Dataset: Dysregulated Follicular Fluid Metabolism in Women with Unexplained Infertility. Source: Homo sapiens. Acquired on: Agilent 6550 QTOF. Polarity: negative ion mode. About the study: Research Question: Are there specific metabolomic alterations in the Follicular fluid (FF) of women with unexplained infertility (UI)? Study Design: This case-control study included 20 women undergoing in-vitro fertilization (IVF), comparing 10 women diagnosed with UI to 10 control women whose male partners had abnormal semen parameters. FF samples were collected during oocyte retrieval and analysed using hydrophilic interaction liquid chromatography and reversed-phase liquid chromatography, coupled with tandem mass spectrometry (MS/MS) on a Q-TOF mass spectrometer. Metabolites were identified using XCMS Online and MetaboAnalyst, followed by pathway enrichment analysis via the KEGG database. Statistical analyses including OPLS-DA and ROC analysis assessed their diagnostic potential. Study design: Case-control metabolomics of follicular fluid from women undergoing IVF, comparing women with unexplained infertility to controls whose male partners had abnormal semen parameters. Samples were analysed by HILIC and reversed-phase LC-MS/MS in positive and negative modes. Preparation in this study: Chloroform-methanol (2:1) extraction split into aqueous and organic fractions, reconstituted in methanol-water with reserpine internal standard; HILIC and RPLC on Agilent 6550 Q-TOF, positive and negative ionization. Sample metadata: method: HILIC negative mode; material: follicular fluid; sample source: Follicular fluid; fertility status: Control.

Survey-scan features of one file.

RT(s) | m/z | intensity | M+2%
16 | 290.9815 | 8.3e2 | -
16 | 785.0138 | 8.1e2 | -
16 | 514.9926 | 7.6e2 | -
16 | 613.0069 | 7.1e2 | -
17 | 542.9975 | 7.8e2 | -
17 | 781.0167 | 7.8e2 | -
17 | 530.9980 | 7.1e2 | -
17 | 557.0020 | 6.9e2 | -
17 | 550.9939 | 6.9e2 | -
23 | 649.0031 | 7.4e2 | -
23 | 992.0167 | 6.5e2 | -
23 | 310.9870 | 6.2e2 | -
23 | 433.1646 | 6.2e2 | -
24 | 652.9988 | 9.6e2 | -
24 | 129.0088 | 9.1e2 | -
24 | 877.0169 | 7.9e2 | -
24 | 502.2014 | 7.5e2 | -
24 | 208.8396 | 6.4e2 | -
25 | 373.0878 | 9.7e2 | -
25 | 985.0255 | 9.7e2 | -
25 | 813.0134 | 9.4e2 | -
25 | 667.0084 | 9.4e2 | -
25 | 727.0022 | 7.7e2 | -
25 | 466.9843 | 6.6e2 | -
25 | 517.0006 | 6.4e2 | -
25 | 182.9864 | 6.4e2 | -
25 | 968.0268 | 6.0e2 | -
26 | 287.0667 | 9.9e2 | -
26 | 635.0101 | 8.4e2 | -
26 | 633.0068 | 7.0e2 | -
26 | 422.1497 | 6.9e2 | -
26 | 585.0044 | 6.6e2 | -
26 | 948.0240 | 6.5e2 | -
27 | 675.0031 | 8.3e2 | -
27 | 671.0005 | 8.0e2 | -
27 | 664.9996 | 7.9e2 | -
27 | 190.0097 | 7.6e2 | -
27 | 645.0072 | 7.6e2 | -
27 | 709.0010 | 7.5e2 | -
30 | 370.1183 | 8.3e2 | -
